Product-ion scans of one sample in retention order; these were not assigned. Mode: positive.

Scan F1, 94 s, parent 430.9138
very strong (above 50% of base peak) | 149.021
strong (15-50%) | 185.077; 99.113; 315.044; 368.165; 107.962; 183.153; 186.906; 255.094; 102.053; 167.034; 301.111; 178.054; 337.189

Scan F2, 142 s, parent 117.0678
very strong (above 50% of base peak) | 115.052
medium (4-15%) | 117.067
weak (below 4%) | 114.045

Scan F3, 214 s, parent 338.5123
very strong (above 50% of base peak) | 110.070
strong (15-50%) | 244.164; 129.101
medium (4-15%) | 120.079; 147.112; 226.156; 130.084; 217.134; 266.160; 226.129; 144.079; 209.128; 217.097; 155.090

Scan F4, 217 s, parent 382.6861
very strong (above 50% of base peak) | 244.165
strong (15-50%) | 167.081; 196.060; 341.681; 259.074; 217.133; 195.076; 147.111
medium (4-15%) | 102.053; 245.168; 129.101; 342.183; 185.091; 382.685

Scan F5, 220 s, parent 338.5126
very strong (above 50% of base peak) | 244.165
strong (15-50%) | 110.070; 129.101; 226.127; 147.111; 240.125; 226.154
medium (4-15%) | 244.130; 266.162; 217.133; 199.179; 184.109; 298.155; 171.111

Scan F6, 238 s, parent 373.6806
very strong (above 50% of base peak) | 244.165; 167.082; 226.155; 120.079; 195.076; 209.128
strong (15-50%) | 242.092; 217.134; 147.112; 129.101; 371.135; 130.084
medium (4-15%) | 264.136; 259.074

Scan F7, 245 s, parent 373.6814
very strong (above 50% of base peak) | 244.165; 167.081
strong (15-50%) | 195.076; 259.075; 217.133; 341.681; 147.112
medium (4-15%) | 129.101; 245.168; 226.155; 130.085; 342.182; 139.086; 178.049

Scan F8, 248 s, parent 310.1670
very strong (above 50% of base peak) | 244.165; 104.051
strong (15-50%) | 217.133; 147.111; 129.101; 120.080
medium (4-15%) | 245.167; 245.129; 130.085; 226.155; 245.148; 251.121; 310.168; 279.114

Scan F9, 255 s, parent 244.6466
very strong (above 50% of base peak) | 242.093; 130.064; 144.080; 120.079; 118.064
strong (15-50%) | 195.092; 181.077; 223.086; 214.061; 98.059; 154.069; 103.052; 110.073
medium (4-15%) | 172.079

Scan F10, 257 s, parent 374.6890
very strong (above 50% of base peak) | 244.165; 167.081
strong (15-50%) | 233.095; 185.092; 217.133; 147.111
medium (4-15%) | 245.148; 245.168; 129.101; 104.051; 215.084; 102.053; 245.130; 226.154

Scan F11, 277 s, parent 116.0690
very strong (above 50% of base peak) | 103.052
strong (15-50%) | 105.042; 102.045
medium (4-15%) | 104.054; 96.099

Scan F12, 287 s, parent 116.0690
very strong (above 50% of base peak) | 115.052
strong (15-50%) | 116.060

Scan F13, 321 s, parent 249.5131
very strong (above 50% of base peak) | 242.936; 129.101
strong (15-50%) | 243.186
medium (4-15%) | 243.837; 130.085; 130.063; 244.172; 238.932; 222.160; 147.110; 247.942; 181.097; 230.190; 238.162

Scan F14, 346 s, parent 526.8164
very strong (above 50% of base peak) | 526.816; 229.154
strong (15-50%) | 441.763; 116.069; 442.264
medium (4-15%) | 491.873; 470.274; 230.157; 144.079; 308.177; 120.080; 215.137; 492.373; 524.783

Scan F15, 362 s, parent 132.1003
very strong (above 50% of base peak) | 130.063; 103.052
medium (4-15%) | 105.044; 102.043; 95.048; 117.059; 128.049
weak (below 4%) | 104.056; 107.084; 129.047; 106.060

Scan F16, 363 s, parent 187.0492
very strong (above 50% of base peak) | 187.050
strong (15-50%) | 95.030
medium (4-15%) | 115.051; 128.937; 97.965
weak (below 4%) | 118.967; 143.059; 144.080; 183.090; 104.048; 146.086; 128.962; 135.945; 142.053

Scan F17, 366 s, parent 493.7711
very strong (above 50% of base peak) | 116.069
strong (15-50%) | 235.143
medium (4-15%) | 365.217; 136.074; 263.138; 337.223; 229.154; 399.203; 245.128; 333.124; 480.282; 117.073; 155.080; 383.229

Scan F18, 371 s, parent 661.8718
very strong (above 50% of base peak) | 245.113
medium (4-15%) | 496.313; 246.116; 583.323; 397.243; 101.069; 661.874; 497.316
weak (below 4%) | 244.129; 298.177; 475.789; 455.265; 373.171; 584.326

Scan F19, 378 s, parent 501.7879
very strong (above 50% of base peak) | 229.155; 383.229
strong (15-50%) | 213.160; 185.165; 136.074; 399.202; 286.175; 116.070; 217.133; 230.158; 376.223; 245.128
medium (4-15%) | 384.231; 501.786

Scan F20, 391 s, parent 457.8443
very strong (above 50% of base peak) | 276.710; 357.251; 326.244; 413.793; 142.084; 357.753; 202.191
strong (15-50%) | 144.079; 220.167; 414.296; 439.327; 277.211; 134.096; 114.091

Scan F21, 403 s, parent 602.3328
very strong (above 50% of base peak) | 229.154
strong (15-50%) | 473.275; 144.080
medium (4-15%) | 217.133; 245.128; 230.158; 474.280; 130.063; 376.221
weak (below 4%) | 161.107; 116.069; 183.149; 342.178; 173.107

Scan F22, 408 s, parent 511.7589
very strong (above 50% of base peak) | 116.069; 215.081; 251.150; 213.066
strong (15-50%) | 447.166; 429.156; 110.069; 223.155; 235.108; 217.097; 211.144; 326.207; 183.149; 448.169

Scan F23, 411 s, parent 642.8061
very strong (above 50% of base peak) | 447.165; 230.114; 229.153
strong (15-50%) | 448.169; 594.325; 244.130; 235.107; 116.069; 213.065; 429.159
medium (4-15%) | 484.864; 337.224; 215.137; 360.189

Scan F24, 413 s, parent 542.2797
very strong (above 50% of base peak) | 473.276; 132.101; 409.207; 508.276
strong (15-50%) | 342.180; 295.189; 136.074; 120.080; 474.278; 229.154; 116.068; 337.224; 169.132; 183.148

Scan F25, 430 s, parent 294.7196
very strong (above 50% of base peak) | 129.100; 144.079
strong (15-50%) | 215.082; 147.111; 145.083; 130.084; 101.104; 97.098; 216.085
medium (4-15%) | 216.134; 95.084; 117.070; 258.178; 155.061

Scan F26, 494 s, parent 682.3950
very strong (above 50% of base peak) | 148.059; 173.128; 261.144; 201.123; 133.084
strong (15-50%) | 272.176; 159.091; 300.169; 136.075; 348.176; 277.153; 130.048; 177.113; 102.065

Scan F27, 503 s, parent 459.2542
very strong (above 50% of base peak) | 144.079; 459.254; 316.180
strong (15-50%) | 173.108; 120.079
medium (4-15%) | 317.183; 145.083; 130.048
weak (below 4%) | 155.059; 102.052; 389.182; 133.085; 117.067; 406.713

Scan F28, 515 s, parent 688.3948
very strong (above 50% of base peak) | 148.059; 348.175; 133.084
strong (15-50%) | 261.144; 177.112; 201.124; 173.128; 124.079; 312.169; 131.087; 162.075
medium (4-15%) | 146.091; 102.065; 191.127

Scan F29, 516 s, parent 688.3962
very strong (above 50% of base peak) | 148.059; 133.085
strong (15-50%) | 348.176; 173.128; 177.112; 201.123; 261.145; 162.076; 312.171; 102.066; 153.101
medium (4-15%) | 362.192; 124.079; 146.091

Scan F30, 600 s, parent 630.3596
very strong (above 50% of base peak) | 630.361; 626.352
strong (15-50%) | 153.102; 133.087; 227.103; 198.787; 380.261; 128.954; 171.114; 219.140; 326.244; 556.223; 116.081; 363.192

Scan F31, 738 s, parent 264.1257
very strong (above 50% of base peak) | 241.122; 230.190; 118.062; 244.206
strong (15-50%) | 128.954; 261.135; 220.097; 136.075; 99.059; 145.087; 144.138; 164.969; 175.975; 261.107

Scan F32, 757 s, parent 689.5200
very strong (above 50% of base peak) | 354.269; 353.266; 355.272
strong (15-50%) | 359.244
medium (4-15%) | 360.243; 359.745; 313.273; 356.274; 239.236; 524.383; 360.744; 525.382; 524.884; 358.244

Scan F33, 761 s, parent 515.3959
very strong (above 50% of base peak) | 185.078
strong (15-50%) | 226.950; 243.939
medium (4-15%) | 350.258; 158.963; 467.145; 369.214; 327.205; 513.410; 114.088; 313.280; 177.113; 213.073; 227.129

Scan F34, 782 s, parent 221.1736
very strong (above 50% of base peak) | 96.935; 137.962; 141.934; 107.084
strong (15-50%) | 138.969; 114.948; 156.982; 109.968; 116.969; 105.070; 167.088; 102.947; 108.079; 133.969

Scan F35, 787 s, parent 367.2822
very strong (above 50% of base peak) | 367.281
strong (15-50%) | 184.889; 255.079; 132.101; 151.099; 158.966; 238.180; 267.006; 338.776; 229.074; 179.138; 259.125; 141.118; 257.908

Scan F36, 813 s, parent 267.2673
very strong (above 50% of base peak) | 124.111; 158.982; 252.233; 235.204
strong (15-50%) | 234.220; 157.976; 137.094; 129.986; 134.958; 230.193; 120.080; 168.978; 191.995; 148.972

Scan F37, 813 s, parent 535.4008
very strong (above 50% of base peak) | 158.963; 129.987; 265.962; 226.951; 107.966
strong (15-50%) | 197.976; 141.113; 175.955; 244.127; 265.271; 298.168; 112.087; 401.265; 161.079

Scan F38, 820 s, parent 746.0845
very strong (above 50% of base peak) | 382.300; 383.303; 381.297
strong (15-50%) | 387.275
medium (4-15%) | 384.306; 387.777; 388.274; 566.430; 341.305; 388.776
weak (below 4%) | 566.930; 567.430; 267.268; 507.282

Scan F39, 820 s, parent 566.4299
very strong (above 50% of base peak) | 387.275
strong (15-50%) | 387.775; 254.145; 341.305; 95.084; 507.283; 267.269; 388.272; 388.776
medium (4-15%) | 433.247; 385.771; 133.083; 415.233; 123.118

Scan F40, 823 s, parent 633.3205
very strong (above 50% of base peak) | 633.321; 119.084
strong (15-50%) | 120.088; 226.952
medium (4-15%) | 158.965; 580.312; 581.310; 612.336; 133.063; 236.126; 362.927; 461.682; 601.297; 177.093

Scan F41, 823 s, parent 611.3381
very strong (above 50% of base peak) | 119.084; 609.343
strong (15-50%) | 183.172; 329.226; 133.082; 141.112; 544.203; 609.385; 111.041; 249.156; 184.889; 177.114
medium (4-15%) | 463.309; 283.262

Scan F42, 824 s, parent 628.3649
very strong (above 50% of base peak) | 119.084
medium (4-15%) | 625.301; 129.987; 381.294; 120.088; 141.091; 133.064; 579.316; 626.310; 158.965; 218.918; 226.952; 268.131; 133.085

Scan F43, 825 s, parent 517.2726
very strong (above 50% of base peak) | 381.295; 157.083; 158.964
strong (15-50%) | 226.950; 382.296; 513.373
medium (4-15%) | 135.000; 242.927; 141.112; 123.116; 180.101; 243.944; 252.877; 184.889

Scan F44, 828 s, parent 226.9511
very strong (above 50% of base peak) | 96.935
strong (15-50%) | 114.945; 137.963; 144.080; 130.067; 126.966; 109.967; 97.942; 117.054; 116.967; 118.062
medium (4-15%) | 155.972; 141.933; 135.969

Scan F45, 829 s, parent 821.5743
very strong (above 50% of base peak) | 141.112; 119.084
strong (15-50%) | 112.085; 681.471
medium (4-15%) | 722.499; 142.115; 723.501; 682.473; 226.951; 98.070; 120.088; 679.455; 146.096
weak (below 4%) | 111.042

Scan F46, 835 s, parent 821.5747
very strong (above 50% of base peak) | 141.112; 119.084
strong (15-50%) | 112.085; 722.498; 681.471
medium (4-15%) | 723.502; 142.116; 682.474; 679.456; 98.069; 120.087
weak (below 4%) | 146.095; 724.504; 133.064

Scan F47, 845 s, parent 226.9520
very strong (above 50% of base peak) | 114.947; 137.961; 144.080; 96.934; 119.071; 138.966
strong (15-50%) | 184.887; 117.055; 97.944; 105.040; 154.068; 122.980; 101.964; 122.108

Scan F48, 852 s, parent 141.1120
very strong (above 50% of base peak) | 112.085; 131.961; 141.110
strong (15-50%) | 120.042; 121.967
medium (4-15%) | 118.966; 125.957; 127.016; 117.044; 98.096; 99.949; 129.007; 113.065
weak (below 4%) | 112.135

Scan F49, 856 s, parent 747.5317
very strong (above 50% of base peak) | 413.266
strong (15-50%) | 414.270; 133.085; 747.534; 226.952
medium (4-15%) | 177.112; 158.964; 265.961; 709.380; 119.084; 144.077; 155.098; 117.089; 711.381

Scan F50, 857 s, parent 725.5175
very strong (above 50% of base peak) | 133.084; 725.523
strong (15-50%) | 119.086; 177.112; 341.340; 393.297; 686.953; 221.138; 254.144; 226.951; 685.437; 265.961
medium (4-15%) | 243.152; 144.077

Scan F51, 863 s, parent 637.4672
very strong (above 50% of base peak) | 226.951
strong (15-50%) | 133.084; 362.925; 637.469; 430.914; 158.964; 221.137; 177.111
medium (4-15%) | 188.104; 628.952; 166.089; 119.084; 210.115; 232.129

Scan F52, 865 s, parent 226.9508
very strong (above 50% of base peak) | 130.064; 144.079; 117.056; 143.071; 118.062; 116.970; 126.969
strong (15-50%) | 114.947; 96.934; 131.074; 119.070; 111.113; 139.099; 169.943

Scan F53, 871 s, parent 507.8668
very strong (above 50% of base peak) | 469.378; 133.085; 499.352; 177.112
strong (15-50%) | 284.295; 507.868; 210.116; 499.857; 496.878; 166.090; 373.214; 144.077; 497.375; 221.136

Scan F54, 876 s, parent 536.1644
very strong (above 50% of base peak) | 281.051; 299.061
strong (15-50%) | 147.065; 149.043; 415.036; 300.063; 282.051; 503.107; 341.018; 326.966; 226.951; 129.986; 283.050
medium (4-15%) | 416.040

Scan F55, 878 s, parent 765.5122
very strong (above 50% of base peak) | 141.112
strong (15-50%) | 119.084; 226.951; 112.086; 666.438
medium (4-15%) | 142.115; 625.408; 158.964; 362.924; 667.440; 430.912; 98.070; 623.394; 101.070

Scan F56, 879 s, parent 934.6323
very strong (above 50% of base peak) | 226.951
strong (15-50%) | 527.300; 158.964
medium (4-15%) | 415.172; 471.236; 265.963; 369.213; 259.168; 749.427; 637.302; 430.915; 362.926; 693.362; 129.986

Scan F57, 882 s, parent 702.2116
very strong (above 50% of base peak) | 226.952; 355.070; 371.100
strong (15-50%) | 223.063; 362.926; 281.052; 356.070; 119.084; 429.088; 372.103; 297.083; 158.964; 359.027; 430.915

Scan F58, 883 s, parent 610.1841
very strong (above 50% of base peak) | 355.070
strong (15-50%) | 221.084; 356.068; 281.050; 299.062; 266.999; 357.068; 239.095; 149.042; 226.952
medium (4-15%) | 285.012; 400.983; 415.038; 610.186

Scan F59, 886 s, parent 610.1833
very strong (above 50% of base peak) | 355.070
strong (15-50%) | 221.084; 356.069; 299.061; 239.095; 357.068; 281.052; 266.998; 285.010; 149.043; 147.065
medium (4-15%) | 610.182; 415.036; 400.983

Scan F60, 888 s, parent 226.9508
very strong (above 50% of base peak) | 144.080; 130.065; 117.057
strong (15-50%) | 96.079; 145.088; 117.978; 132.080; 114.948; 131.071; 99.008
medium (4-15%) | 181.097; 115.054; 166.057; 159.105

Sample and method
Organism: Xenorhabdus
Mass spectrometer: impact
Preparation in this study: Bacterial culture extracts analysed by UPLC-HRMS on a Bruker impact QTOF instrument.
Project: Xenorhabdus Photorhabdus GoetheUni
Repository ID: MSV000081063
